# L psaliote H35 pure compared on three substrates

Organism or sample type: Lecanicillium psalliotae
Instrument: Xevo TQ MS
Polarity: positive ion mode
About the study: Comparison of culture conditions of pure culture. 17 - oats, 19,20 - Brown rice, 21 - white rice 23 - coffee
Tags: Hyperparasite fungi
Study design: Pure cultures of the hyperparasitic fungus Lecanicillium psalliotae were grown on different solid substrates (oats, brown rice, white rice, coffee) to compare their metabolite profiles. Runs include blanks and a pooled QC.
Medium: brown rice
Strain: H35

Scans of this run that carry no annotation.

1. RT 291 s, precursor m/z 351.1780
strong (>30%): 215.0137 241.0998 254.8659 311.1373 319.1843 327.2009 332.1426 333.1659 335.1797 335.2164 337.1662 351.1808
medium (5-30%): 69.0652 135.0842 165.0486 165.0602 170.9920 185.0130 200.1456 212.1816 214.0484 219.0401 222.0745 231.1102 248.0812 261.0774 266.1407 269.0819 285.0502 309.1282 310.1539 313.0866 313.1457 317.1701 348.1401

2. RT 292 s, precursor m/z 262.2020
strong (>30%): 98.9748 133.0976 135.1181 145.0995 159.1171 173.0971 174.1353 179.1021 180.0795 195.0362 204.9466 207.1033 217.0962 217.1660 221.0581 221.1348 223.0165 223.1127 225.0723 235.1373 245.1191 247.1486

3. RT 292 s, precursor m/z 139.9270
strong (>30%): 102.0140 115.0549
medium (5-30%): 60.9865 96.9611 98.9626 98.9823 115.0650 116.0661 120.0213 128.0618
weak (<5%): 77.0378 97.9617 100.9599 102.9554 103.9551 116.0560 127.0587 138.0535

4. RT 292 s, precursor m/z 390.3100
strong (>30%): 349.1488 353.1903
medium (5-30%): 143.0794 146.9988 169.1058 222.0918 248.2094 249.8351 275.0474 288.9275 290.2455 291.0611 309.0701 309.1586 319.1089 329.1592 331.1488 334.1144 335.1745 345.1675 346.1333 346.1613 347.1250 347.1390 347.1889 348.1428 349.2021 350.1512 351.1465 351.1705 351.1866 353.1660 373.1614 373.1939 375.1849 375.2614

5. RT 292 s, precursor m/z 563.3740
strong (>30%): 147.0436 166.0975 245.0817 329.1914 349.0075 351.1278 367.2386 383.0309 399.1591 417.1516 545.3016 548.3583
medium (5-30%): 119.0511 173.1208 243.0345 275.0752 281.0465 302.1286 308.0955 329.3516 333.1584 335.0892 339.1163 340.1062 399.1373 407.2036 417.1753 418.1514 475.1713 505.3221 520.2012 522.0897 522.2983 529.2927 547.3325

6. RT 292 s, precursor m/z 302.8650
strong (>30%): 197.1348 245.1094 256.2612 259.1679
medium (5-30%): 88.0225 119.0853 121.1552 122.0801 128.8767 136.1174 145.1028 149.0985 155.0795 158.0597 169.1002 171.1187 191.8745 199.1503 217.1553 225.0384 231.1706 241.1594 242.1639 257.1052 257.2661 264.0793 264.0966 264.1665 274.0182 286.2229 286.2736 287.1610 287.1969 288.1655

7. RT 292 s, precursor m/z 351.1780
strong (>30%): 317.1701 335.1752 351.1766
medium (5-30%): 112.9853 119.0869 187.1449 197.1347 199.0237 213.9497 215.0820 239.0967 253.0984 255.1149 269.0898 280.0872 291.1496 297.1584 297.1897 309.1135 309.1719 309.7879 310.1309 311.1160 311.1404 315.1553 321.1217 323.0973 323.1839 332.1878 333.1540 333.1819 334.1638 335.2233 336.1889 336.2129 337.1960

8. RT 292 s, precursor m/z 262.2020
strong (>30%): 106.0766 131.0925 136.9238 147.1198 160.9599 200.9927 204.9515 208.1176 210.1336 222.9473 225.0677 233.1382 235.1447 243.1362 245.0476 247.1521 248.1481
medium (5-30%): 91.0547 104.0469 119.0873 142.0748 170.0672 205.0091 218.1496 220.1383

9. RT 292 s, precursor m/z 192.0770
strong (>30%): 113.9648 131.0868 151.0577 165.0723 179.0838
medium (5-30%): 65.9410 72.9395 103.0514 105.9610 108.0262 110.9789 117.0722 121.0228 133.1034 134.0842 135.9944 138.0631 147.0847 149.0100 149.0262 149.1257 151.0481 151.0774 151.1069 153.0221 153.0633 158.0820 167.0840 173.0892 178.0801

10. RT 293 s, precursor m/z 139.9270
strong (>30%): 102.0140 128.0620
medium (5-30%): 60.9867 98.9655 99.0067 99.9608 115.0537
weak (<5%): 97.0088 100.9559 103.0535 116.0602 120.0294 121.9685 127.0580 129.0712

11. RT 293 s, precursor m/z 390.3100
strong (>30%): 290.2479 349.1464
medium (5-30%): 194.1535 234.1859 250.2155 291.2535 345.1652 348.1424 350.1474 351.1706 351.1931
weak (<5%): 166.1579 183.1217 241.0596 290.1753 292.0809 309.0934 322.1326 331.1362 347.1322 348.1284 349.1055 349.1949 351.1470 353.1439 353.1709 353.1882 375.2039

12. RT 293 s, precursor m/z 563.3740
strong (>30%): 147.0437 236.1733 315.1728 333.1631 337.1899 349.0590 448.2768 518.1871 519.2037 521.2034 525.1984 544.2877 545.3494 546.3427 547.3093
medium (5-30%): 119.0485 184.0784 196.0222 231.1786 270.0735 295.0934 335.9913 345.1217 348.1502 352.0985 356.1565 365.1437 365.2250 367.1231 434.1049 520.1900 521.1740 524.2157 524.2530 544.3355 546.2413

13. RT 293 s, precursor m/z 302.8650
strong (>30%): 119.0872 122.0813 151.0735 178.1041 184.1266 185.1262 197.1289 198.1158 199.1521 219.0652 222.0432 223.0398 245.0957 245.1092 255.2161 256.1370 256.2671 259.1671 262.0532 268.1679 273.2261 284.0823 285.2234 286.2190 287.1713
medium (5-30%): 193.1180 205.7799 225.0735 257.1805 288.1450

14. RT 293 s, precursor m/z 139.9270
strong (>30%): 102.0153 115.0528
medium (5-30%): 60.9878 98.9554 99.0069 100.9509 103.9547 115.0603 116.0588 120.0227 127.0568 128.0618
weak (<5%): 77.0374 97.9639 98.9827 99.9621 100.9586 102.0730 103.0550 117.9693

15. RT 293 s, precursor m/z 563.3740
strong (>30%): 147.0470 175.0835 231.1034 244.9631 245.0814 279.1116 319.1818 321.1824 333.1653 361.0741 385.1438 393.0773 399.1529 417.1487 439.0445 451.2433 507.2690 519.1955 519.2205 521.1839 521.2124 523.2421 541.3126 544.3059 545.3481 547.2351
medium (5-30%): 241.0929 291.1360 339.1795 341.1222 375.2109 387.1294 418.1561 483.1795 503.1819 531.2869

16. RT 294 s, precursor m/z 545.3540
strong (>30%): 147.0451 351.1244 367.1482 383.1472 501.3194 507.3354 527.2945
medium (5-30%): 91.0574 119.0907 197.1158 197.1292 231.1622 291.1072 305.0860 323.1341 337.1873 344.2813 345.1754 347.0787 352.1304 365.1889 366.1787 391.1176 403.2418 412.1454 453.0813 481.2902 490.2807 493.3074 503.2831 504.1483 505.1865 506.2038 528.3416 529.3368

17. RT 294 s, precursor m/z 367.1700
strong (>30%): 109.1018 121.0996 135.1225 147.0461 162.1062 163.1101 173.0946 192.0208 205.1280 216.0675 227.1464 275.0951 275.2067 276.1923 280.0359 283.2655 288.0386 303.1905 307.1835 321.1636 324.2383 326.0460 326.1049 326.1344 327.0753 328.1232 329.1287 329.1667 330.0925 331.1480 340.3138 345.3904 348.1294 349.2013 350.1971 351.1792

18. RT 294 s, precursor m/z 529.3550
strong (>30%): 430.1404 488.1616 495.2869 511.2674 513.3074 515.1937
medium (5-30%): 139.0753 148.0374 211.1281 234.9298 261.1435 267.0916 279.1204 306.9683 337.1972 347.1312 355.1942 379.8788 430.2582 431.2658 481.2228 483.2016 487.3244 490.1204 493.2740 495.3121 496.2996 513.1973 513.2604 514.3167 515.3367

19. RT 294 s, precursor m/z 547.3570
strong (>30%): 547.3598
medium (5-30%): 383.1490
weak (<5%): 119.0502 147.0433 148.0443 157.0976 230.0761 231.1011 319.2417 321.0625 323.1274 324.2490 332.1426 337.1944 339.1843 347.1431 351.1295 421.2075 459.0717 470.2346 497.2285 502.3205 504.0764 506.0989 509.1448 509.2537 513.2820 515.2549 529.2985 530.3048 531.3255 532.3066 532.3303

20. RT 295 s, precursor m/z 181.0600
strong (>30%): 98.9624 100.9569 139.9889
medium (5-30%): 97.9704 137.0472 141.9850 152.0703 165.0773
weak (<5%): 96.9638 99.9637 102.9561 116.9708 121.1013 135.1176 139.0386 140.0555 153.0707 154.0704 155.0872 161.0420 163.1116 165.0680 167.0895

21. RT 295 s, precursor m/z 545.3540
strong (>30%): 147.0437 167.0721 261.1021 337.1949 358.0708 383.1680 389.2307 471.0862 488.2519 505.1028 527.2996 527.3339 527.3690 528.3719 531.3301
medium (5-30%): 185.1277 211.1239 232.1036 240.0524 253.0482 352.1194 368.1369 370.1224 375.1670 383.1493 383.1859 487.3025 500.2672 501.3178 529.2922

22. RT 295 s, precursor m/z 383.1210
strong (>30%): 105.0349 109.0975 224.1073 237.1082 238.1089 254.8686 267.0743 267.1758 323.1763 337.1877 337.2010 338.1982 341.1005 343.1221 343.1454 344.1436 365.1896 367.1741 367.2521
medium (5-30%): 133.0867 147.0487 170.1122 171.0662 181.0990 183.1139 191.0413 205.9949 293.1359 301.1770 326.9753 345.1163 345.1630 347.1843 351.1195 366.1948

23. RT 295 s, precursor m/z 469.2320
strong (>30%): 308.2067 323.1765 339.2183 357.2386 367.0646 384.1524 387.1671 389.1621 451.2544 469.2272
medium (5-30%): 134.1093 167.0350 187.0037 198.1354 210.0460 211.1408 214.0722 231.1403 253.0487 288.1980 309.1024 388.1700 409.2784 410.1708 428.3137 451.2220 451.3106 451.3292 453.1619 453.2403 453.2841 454.2942

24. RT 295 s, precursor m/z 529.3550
strong (>30%): 529.3497
medium (5-30%): 473.0413
weak (<5%): 167.0303 227.1239 281.9621 330.1284 348.1820 351.1509 361.1064 368.0892 382.0923 389.1924 441.1562 442.2594 445.2939 451.2918 462.2199 471.1407 474.0381 481.2571 484.1877 485.2857 488.0986 489.0170 495.3073 511.2917 512.3006 513.2687 513.2897 513.3120 513.3330

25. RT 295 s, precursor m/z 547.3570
strong (>30%): 547.3574
medium (5-30%): 383.1515 529.3095
weak (<5%): 92.0595 109.1028 119.0494 147.0438 179.1105 206.0472 231.1243 245.1634 257.1126 263.1083 323.0885 337.1967 350.1088 384.1555 399.0158 457.2390 457.2557 473.0530 486.2660 487.0871 487.2684 490.4634 491.2402 501.9524 502.1433 508.2283 509.2413 509.2681 511.3070 514.1607 515.2106 515.2590 515.3143

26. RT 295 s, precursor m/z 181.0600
strong (>30%): 98.9623 100.9578 139.9886
medium (5-30%): 97.9710 102.9566 141.9817 141.9962 165.0711 166.0753
weak (<5%): 97.9585 99.9600 140.9893 141.0703 153.0754 155.0896 157.0969 168.0940 181.0617

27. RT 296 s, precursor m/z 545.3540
strong (>30%): 383.1516 505.1123 527.3323
medium (5-30%): 147.0433 147.0746 187.0062 229.0922 256.1212 265.0681 286.8113 291.0932 292.0286 332.1074 337.2021 351.1194 351.1400 359.0769 383.2147 384.1506 417.1380 418.0935 419.2127 433.2585 443.2479 445.2550 463.3170 476.2858 487.0852 491.2858 510.3244 511.3145 518.8083 527.2503 528.3369 530.2917 531.3115

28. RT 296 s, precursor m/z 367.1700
strong (>30%): 81.0687 191.1028 217.0755 239.0547 273.0096 279.0680 281.1964 303.0488 309.1040 325.1378 325.1594 326.1050 326.9721 327.0713 327.0916 327.1516 328.0804 328.1187 329.1185 329.1443 330.1294 330.1706 337.1137 340.3179 349.1526 349.1948 349.2250 349.2498 351.1729 352.1626 367.1665

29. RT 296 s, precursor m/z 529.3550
strong (>30%): 529.3470
medium (5-30%): 449.3179 513.3116
weak (<5%): 125.0959 220.0649 242.1118 287.0402 349.1523 369.1872 385.7287 421.2504 439.3876 444.1481 470.1141 471.2261 473.0364 482.1857 483.2386 487.1620 489.2683 495.3057 501.2507 511.2669 511.3392 512.2533 513.1387 513.2762 514.1793 514.2704

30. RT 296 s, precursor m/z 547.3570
strong (>30%): 547.3585
medium (5-30%): 383.1502
weak (<5%): 107.0420 147.0430 159.1184 188.0813 199.1550 231.0901 233.1689 242.9203 248.0799 263.1255 277.0992 308.1386 319.0954 322.1642 324.1304 399.2010 433.0630 433.1738 460.7433 478.1072 491.2856 506.1141 507.0672 507.2799 509.2308 513.3299 525.0843 528.2213 529.2558 531.2443 531.2647 531.3528 532.3166 533.2746

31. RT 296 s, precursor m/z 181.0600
strong (>30%): 98.9616 100.9569 139.9884
medium (5-30%): 97.9697 141.9830
weak (<5%): 57.9351 99.9683 101.9604 102.9552 118.9739 141.9608 143.9807 153.0670 155.0822 165.0682 181.0587

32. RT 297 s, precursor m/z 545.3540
strong (>30%): 147.0427 175.1564 291.0700 316.8808 333.1472 334.0988 344.1398 384.1570 386.0966 421.0259 443.2697 485.2472 503.1705 504.3278 505.2111 507.1862 527.3105 534.5389
medium (5-30%): 81.0711 149.1332 231.0989 257.0603 337.1963 369.1208 381.0678 382.1170 383.1428 409.2793 419.2624 463.0674 467.0985 483.2589 503.2948 504.3023 529.2427 531.2257

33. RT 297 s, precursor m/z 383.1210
strong (>30%): 93.0706 95.0892 104.9945 208.0744 295.1077 304.0764 323.1342 323.1833 327.1140 341.1769 342.0966 342.1873 343.1052 343.1285 344.1324 344.2315 345.0310 345.1153 345.1674 345.2009 346.1371 352.1254 364.1930 365.2048 366.0202 366.1888

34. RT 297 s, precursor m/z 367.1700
strong (>30%): 327.1540 328.1597
medium (5-30%): 137.0947 170.0474 171.1191 179.0865 181.0343 188.9069 193.1511 211.0213 273.0939 275.1628 278.1452 279.1752 289.1809 291.2183 305.2012 308.1021 309.1172 323.1743 325.0682 325.1332 326.1215 327.0727 327.1112 327.9690 328.1143 333.1421 349.1587 349.1812 349.2042 352.1628

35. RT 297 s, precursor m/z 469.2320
strong (>30%): 107.0799 119.0892 147.1193 155.0661 165.0963 172.9861 174.1322 231.1332 239.0508 239.0985 255.0428 258.1562 269.1944 273.0716 303.1543 307.0921 311.2084 315.1101 321.2767 325.1411 369.1456 370.1025 379.1806 385.1545 399.1447 414.1546 423.1734 427.1712 428.2329 429.1204 429.3104 430.3473 436.2992 443.3237 451.2432 453.1763

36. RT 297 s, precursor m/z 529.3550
strong (>30%): 529.3508
medium (5-30%): 513.2866
weak (<5%): 97.0985 173.0025 176.1508 179.1142 219.0222 276.1117 291.1125 291.2094 307.1632 333.0574 345.1516 347.1342 349.1385 361.2354 387.1776 388.7491 391.0759 391.1971 391.2849 393.0446 414.1524 423.2063 450.2529 470.0826 487.2100 488.1081 489.2033 491.1952 492.2941 511.1537 512.2645 512.3099 513.3169

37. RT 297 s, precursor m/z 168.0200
strong (>30%): 88.9830 96.9615 127.0549 128.9514 130.0082 141.0715 153.0694
medium (5-30%): 67.9343 78.9988 84.9357 86.0159 86.0220 89.1121 110.9630 113.9574 114.9679 115.0516 125.0407 126.0787 128.0467 128.0550 128.0674 129.0112 129.0520 129.0670 140.0555 140.0682 143.0867 146.0650 146.9575 148.0164 150.0498 154.0752 155.0847 156.0929

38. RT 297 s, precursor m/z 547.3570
strong (>30%): 547.3608
weak (<5%): 146.9756 147.0450 227.1508 241.1557 273.1855 300.1878 321.1975 335.2257 347.8737 359.1837 368.1309 370.1123 383.1457 402.9227 419.2024 455.1141 462.2462 463.0844 486.3157 487.2903 487.3129 489.2276 504.3259 507.1982 507.2884 507.3257 510.1553 511.2748 529.2701 529.3057 530.6843 531.1989 531.2410 532.3841 545.3405

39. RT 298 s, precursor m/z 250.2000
strong (>30%): 65.9038 79.0516 81.0749 151.1478 156.9353 168.9435 171.9361 181.0940 192.9842 207.1041 210.9859 211.0525 211.9868 212.0318 226.0413 229.0779 230.2582 231.0858

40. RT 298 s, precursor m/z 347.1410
strong (>30%): 301.1789
medium (5-30%): 96.9950 141.9779 159.1191 171.1076 185.0151 199.1513 219.1030 221.8533 227.0372 231.1816 232.0374 261.1502 263.1040 265.0276 265.1032 266.0343 267.0641 269.0683 273.1753 273.1878 275.0662 302.1826 303.1909 305.0992 307.1106 312.2887 329.1691 331.1468 333.1641
